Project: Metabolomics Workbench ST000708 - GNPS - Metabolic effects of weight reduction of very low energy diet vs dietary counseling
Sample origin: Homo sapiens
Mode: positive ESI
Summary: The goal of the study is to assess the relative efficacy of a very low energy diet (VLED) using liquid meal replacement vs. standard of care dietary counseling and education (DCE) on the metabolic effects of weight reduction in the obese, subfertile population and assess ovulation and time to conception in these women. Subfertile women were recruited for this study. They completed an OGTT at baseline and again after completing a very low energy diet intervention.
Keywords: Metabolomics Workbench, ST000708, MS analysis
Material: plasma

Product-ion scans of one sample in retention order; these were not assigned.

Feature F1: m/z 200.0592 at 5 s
>25%:
98.972
5-25%:
54.987; 139.997; 158.990; 159.027

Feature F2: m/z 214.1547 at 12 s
>25%:
113.030; 155.075; 197.121
5-25%:
85.038; 127.081; 172.138; 197.068
<5%:
84.076; 101.103; 112.918; 128.087; 131.071; 140.996; 154.082; 172.097; 195.910; 196.090

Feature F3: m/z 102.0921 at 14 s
>25%:
60.045; 102.088
5-25%:
60.081

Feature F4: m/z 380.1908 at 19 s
>25%:
155.064; 173.073; 217.096; 345.141; 363.150
5-25%:
111.039; 235.109; 327.132
<5%:
83.049; 199.089

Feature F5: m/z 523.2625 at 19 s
>25%:
155.068; 173.081; 217.107; 345.148; 389.180; 433.209; 477.238; 523.266
5-25%:
111.044; 208.102; 261.140; 316.149; 316.170; 327.147; 419.712; 424.198; 441.725; 488.280; 496.739; 505.747; 514.743; 514.761

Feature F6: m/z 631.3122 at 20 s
>25%:
155.069; 173.080; 217.107; 299.139; 433.208; 631.305
5-25%:
261.132; 315.094; 316.153; 325.118; 342.148; 345.149; 389.181; 477.232; 512.202; 513.215; 549.771; 571.223; 605.278; 613.233; 613.795; 622.793

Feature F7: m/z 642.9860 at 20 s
>25%:
155.070; 173.080; 217.106; 261.133; 389.183; 433.210; 477.231; 605.280; 642.989
5-25%:
111.045; 208.098; 309.129; 316.149; 327.147; 391.151; 424.202; 527.758; 539.273; 626.260; 631.299; 634.276; 637.304

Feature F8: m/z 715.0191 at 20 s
>25%:
285.046; 287.043; 338.051; 340.047; 342.045; 391.055; 393.050; 395.047; 444.057; 446.053; 448.051; 499.056; 501.053; 503.048
5-25%:
179.038; 217.107; 336.053; 433.205; 450.049; 554.056; 607.059; 609.057

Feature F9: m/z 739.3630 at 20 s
>25%:
739.361
5-25%:
155.070; 173.080; 217.109; 261.134; 345.153; 389.180; 433.205; 477.241; 605.283; 649.315; 730.838
<5%:
316.148; 390.190; 433.237; 434.212; 649.292; 650.308; 693.318; 693.343; 721.837; 722.319

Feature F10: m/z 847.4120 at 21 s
>25%:
155.069; 173.082; 217.106; 389.175; 433.206; 605.287; 649.310; 686.424; 686.446; 688.435; 792.370; 794.379
5-25%:
261.135; 477.232; 561.255; 570.520; 660.310; 693.321; 739.444; 777.339; 821.382; 829.890

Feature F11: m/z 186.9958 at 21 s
>25%:
104.989; 112.891

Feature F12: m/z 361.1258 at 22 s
>25%:
114.893; 278.899; 361.125
5-25%:
112.895; 262.926
<5%:
98.920; 136.938; 138.942; 180.969; 220.943; 260.929; 262.752; 263.009; 263.040; 278.017; 278.946; 300.957

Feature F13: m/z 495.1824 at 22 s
>25%:
112.898; 114.895; 136.935; 136.945; 138.937; 151.048; 166.954; 218.940; 234.908; 299.014; 299.022; 314.974; 330.928; 330.950; 396.891; 397.097; 397.131; 413.082; 435.093; 459.089; 477.234; 478.247

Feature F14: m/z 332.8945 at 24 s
>25%:
136.940; 234.917; 332.894

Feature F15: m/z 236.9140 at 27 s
>25%:
136.940; 138.938; 236.915

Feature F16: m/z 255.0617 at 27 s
>25%:
255.063
5-25%:
199.102; 237.179; 238.110
<5%:
79.055; 112.891; 112.898; 114.896; 126.097; 136.980; 139.072; 171.069; 173.128; 181.081; 181.094; 195.121; 195.143; 213.087; 238.074

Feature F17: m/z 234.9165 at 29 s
>25%:
136.940
5-25%:
234.919
<5%:
179.102; 218.112

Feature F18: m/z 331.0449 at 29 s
>25%:
287.053; 331.045
5-25%:
91.050; 98.985; 149.024; 150.023; 163.059; 176.987; 181.063; 182.014; 207.046; 225.054; 251.034; 252.996; 269.042; 314.159
<5%:
135.024; 174.990; 215.091; 233.032; 269.069; 314.143

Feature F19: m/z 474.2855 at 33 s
>25%:
88.113; 474.282
5-25%:
414.213
<5%:
59.062; 88.074; 119.084; 415.204; 439.322

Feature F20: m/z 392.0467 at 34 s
>25%:
149.025; 150.025; 332.043; 374.948
5-25%:
114.890; 172.970; 172.976; 224.140; 271.943; 280.163; 288.049; 288.066; 309.158; 331.040; 374.246; 376.279
<5%:
136.937

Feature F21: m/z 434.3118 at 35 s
>25%:
417.218; 434.313
5-25%:
59.064; 119.085; 120.089; 135.080; 136.081
<5%:
121.093; 137.089; 147.064; 282.144; 283.138; 374.244; 389.194

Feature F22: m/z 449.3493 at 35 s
>25%:
449.350
5-25%:
74.098; 376.265
<5%:
376.302; 393.087; 413.323; 431.318; 431.358

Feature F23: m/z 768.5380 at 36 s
>25%:
376.260; 393.286
5-25%:
751.511; 768.537

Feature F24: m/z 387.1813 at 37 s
>25%:
105.071; 175.015; 331.130
5-25%:
121.065; 231.077; 275.069
<5%:
267.124

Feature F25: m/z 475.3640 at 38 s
>25%:
376.262; 475.365
5-25%:
100.114; 415.214; 416.212
<5%:
88.110; 88.116; 89.116; 293.190; 302.181; 363.171; 394.317

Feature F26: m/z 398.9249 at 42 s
>25%:
98.985; 208.950; 210.951; 320.916; 322.917; 398.925
5-25%:
212.945; 256.960; 338.965; 338.988
<5%:
80.975; 199.068; 209.011; 322.945

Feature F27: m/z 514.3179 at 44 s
>25%:
514.318
5-25%:
100.109; 367.995; 415.216; 425.334; 497.393
<5%:
119.082; 119.089; 135.083; 281.150; 293.214; 317.224; 368.018; 461.389; 479.370

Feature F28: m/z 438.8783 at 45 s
>25%:
324.913; 438.884
5-25%:
98.986; 212.947; 324.935; 326.905; 326.935
<5%:
80.971; 98.999; 210.945; 210.955; 216.965; 385.303

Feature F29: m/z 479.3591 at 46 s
>25%:
479.353
5-25%:
88.112; 358.964; 392.255; 443.332
<5%:
88.123; 102.125; 297.122; 308.210; 347.018; 374.245; 396.232; 406.117; 461.317; 462.169; 462.178; 462.236; 462.347

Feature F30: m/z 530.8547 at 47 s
>25%:
530.853
5-25%:
172.865; 174.859; 174.943; 210.923; 230.897; 264.870; 266.858; 268.865; 322.884; 358.868; 360.858
<5%:
103.095; 137.001; 174.847; 174.872; 176.862; 212.925; 228.930; 358.900; 470.854; 529.168

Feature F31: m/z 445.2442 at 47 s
>25%:
445.243
5-25%:
59.062; 208.952; 318.923; 409.312; 427.327; 428.342; 428.893; 428.909
<5%:
185.112; 428.923

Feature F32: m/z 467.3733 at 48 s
>25%:
389.335; 394.087; 395.336; 403.360; 409.186; 413.339; 431.347; 449.364; 450.156; 467.373
5-25%:
279.234; 297.243; 305.258; 317.237; 377.310; 385.338; 385.360; 393.090; 409.150; 409.166; 414.351; 431.363

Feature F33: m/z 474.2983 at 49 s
>25%:
88.113; 457.283; 474.300
5-25%:
211.132; 439.395; 457.316
<5%:
111.052; 129.052; 133.099; 161.134; 179.145; 439.374; 457.217

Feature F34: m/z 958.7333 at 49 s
>25%:
526.862; 528.856; 530.855; 958.738
5-25%:
266.857; 356.877; 358.868
<5%:
210.928; 356.859; 526.908; 546.870; 897.896

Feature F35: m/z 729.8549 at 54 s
>25%:
712.825
5-25%:
172.976; 282.945; 284.944; 392.913; 394.909; 729.853

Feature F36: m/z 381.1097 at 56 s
>25%:
324.910; 381.108
5-25%:
98.985; 172.942; 210.950; 212.946; 260.960; 321.137
<5%:
97.024; 154.923; 156.073; 196.926; 200.979; 210.937; 214.992; 280.126; 321.058; 363.162

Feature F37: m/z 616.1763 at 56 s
>25%:
616.178
5-25%:
557.168
<5%:
227.122; 254.255; 556.028; 557.130; 598.444; 614.200

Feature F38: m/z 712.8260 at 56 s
>25%:
712.828
5-25%:
172.977; 282.941; 284.944; 392.920; 394.913
<5%:
173.002; 174.969; 282.962; 602.855

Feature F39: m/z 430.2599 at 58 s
>25%:
88.112; 413.348; 430.262
5-25%:
174.990; 318.911; 370.232

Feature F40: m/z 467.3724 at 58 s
>25%:
403.363; 431.354; 449.359; 467.367
5-25%:
123.113; 187.141; 291.246; 301.222; 347.139; 387.338; 389.326; 389.344; 394.084; 404.363; 407.160; 407.178; 407.239; 413.333; 413.356; 431.377; 450.395
<5%:
161.126

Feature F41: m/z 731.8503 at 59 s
>25%:
714.822
5-25%:
172.977; 282.947; 284.944; 394.910; 396.910; 731.853
<5%:
392.914

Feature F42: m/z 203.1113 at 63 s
>25%:
82.999; 101.009; 143.056; 203.108
5-25%:
60.046; 101.959; 102.092; 143.018
<5%:
102.952; 129.080; 143.035; 143.079; 161.095; 161.963; 185.102; 186.118

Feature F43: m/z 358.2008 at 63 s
>25%:
256.965; 341.093
5-25%:
152.060; 313.145; 358.198
<5%:
196.944; 229.038; 317.026

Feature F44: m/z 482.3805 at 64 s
>25%:
184.073; 401.342; 411.329; 429.339; 447.347; 465.362; 482.383
5-25%:
133.088; 279.234; 281.245; 305.255; 333.245; 383.327; 401.323; 419.340; 422.182; 429.089; 464.351; 465.395
<5%:
205.163; 242.304; 383.345

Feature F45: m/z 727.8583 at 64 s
>25%:
710.831
5-25%:
172.975; 282.947; 392.915; 727.851
<5%:
600.870

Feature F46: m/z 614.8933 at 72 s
>25%:
614.889
5-25%:
202.981; 208.950; 320.920
<5%:
93.008; 95.005; 98.981; 104.111; 204.977; 210.946; 254.238; 255.266; 259.005; 294.979; 294.986; 318.912; 318.928; 410.925; 412.910; 495.004; 555.347; 592.793

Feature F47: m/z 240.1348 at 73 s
>25%:
85.040; 127.087; 240.135
5-25%:
198.090; 198.117
<5%:
121.024; 128.051; 139.012; 156.073; 163.092; 222.196

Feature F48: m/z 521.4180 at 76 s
>25%:
184.073; 185.076; 503.331
5-25%:
104.107; 105.110; 125.000
<5%:
86.098; 519.685

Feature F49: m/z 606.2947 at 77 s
>25%:
606.298
5-25%:
496.201; 547.226
<5%:
104.107; 172.979; 288.242; 386.218; 455.187; 502.136; 506.764; 525.446; 543.301; 546.287; 553.432; 558.303; 571.416; 576.271

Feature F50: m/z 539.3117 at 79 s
>25%:
521.421; 539.313
5-25%:
104.108; 319.194; 391.355; 455.180; 502.328; 503.402
<5%:
184.078; 439.179; 443.192; 467.387; 468.388; 485.392; 486.410; 502.249; 502.296; 503.428; 504.401; 509.775; 521.457; 522.421

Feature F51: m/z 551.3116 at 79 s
>25%:
104.108; 455.189; 479.184; 491.169; 491.296; 502.328; 509.358; 521.775; 526.332; 534.279
5-25%:
161.018; 184.078; 236.990; 240.107; 355.234; 520.133; 523.193; 526.314

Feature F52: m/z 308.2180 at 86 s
>25%:
240.232; 267.164; 308.220
5-25%:
207.109; 266.122; 291.128; 291.259
<5%:
57.073; 85.055; 97.064; 101.061; 146.921; 165.029; 188.026; 225.140; 225.161; 249.132; 266.160; 273.185; 273.259; 291.178; 291.233

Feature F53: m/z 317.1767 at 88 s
>25%:
256.967
5-25%:
97.967; 98.977; 110.974; 169.100; 196.947; 213.088; 214.945; 264.236; 289.216
<5%:
299.167

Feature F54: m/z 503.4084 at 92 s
>25%:
444.277; 503.407
5-25%:
314.276; 400.245; 443.271; 467.383; 485.404; 486.353
<5%:
104.108; 161.017; 261.118; 292.231; 313.276; 320.290; 355.263; 359.213; 359.290; 360.208; 383.279; 389.349; 443.398; 457.412

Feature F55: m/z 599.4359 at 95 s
>25%:
300.290; 599.440
5-25%:
104.107
<5%:
518.315; 519.327; 581.338; 581.359

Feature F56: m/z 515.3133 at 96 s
>25%:
515.312
5-25%:
104.108; 478.330; 485.777
<5%:
86.098; 136.930; 162.947; 163.007; 184.072; 222.020; 240.100; 296.048; 313.274; 376.013; 419.187; 431.187; 455.143; 475.222; 476.772; 478.267; 497.337; 513.682

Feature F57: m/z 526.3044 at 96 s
>25%:
526.303
5-25%:
104.108; 405.960; 459.243; 466.155; 483.241; 485.303; 518.312
<5%:
143.080; 162.948; 203.009; 262.082; 323.963; 431.179; 465.219; 466.133; 466.174; 483.270; 491.353; 508.276; 509.375; 509.399

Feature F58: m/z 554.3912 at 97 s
>25%:
496.338
5-25%:
184.073; 478.327; 554.393
<5%:
104.107

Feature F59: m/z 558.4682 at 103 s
>25%:
281.247; 317.268; 523.436; 541.443; 558.465
5-25%:
189.164; 207.174; 225.185; 245.225; 263.237; 299.257; 505.419
<5%:
123.116; 253.248; 459.416; 469.394; 487.420; 522.440; 541.409

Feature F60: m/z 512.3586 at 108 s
>25%:
184.073; 512.362
5-25%:
185.075; 186.078; 477.387; 494.356; 495.407
<5%:
86.096; 104.109; 105.110; 301.219; 327.208; 423.372; 431.381; 441.369; 452.150; 459.371; 459.390

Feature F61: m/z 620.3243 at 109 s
>25%:
620.323
5-25%:
504.278; 560.299
<5%:
104.107; 162.948; 184.073; 236.981; 282.045; 296.063; 321.210; 339.292; 445.202; 445.241; 457.195; 501.225; 501.248; 504.256; 544.328; 560.195; 560.355; 560.380; 590.347

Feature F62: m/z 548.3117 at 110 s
>25%:
489.243; 548.313
5-25%:
184.073
<5%:
104.107; 124.998; 162.958; 273.172; 323.282; 327.286; 487.311; 488.295; 488.312; 504.215; 530.357; 530.421; 531.366

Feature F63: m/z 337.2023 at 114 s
>25%:
171.005; 216.951; 302.295; 319.193
5-25%:
84.097; 122.978; 153.043; 168.154; 216.927; 236.136; 250.235; 254.151; 277.226; 320.292
<5%:
110.969; 149.104
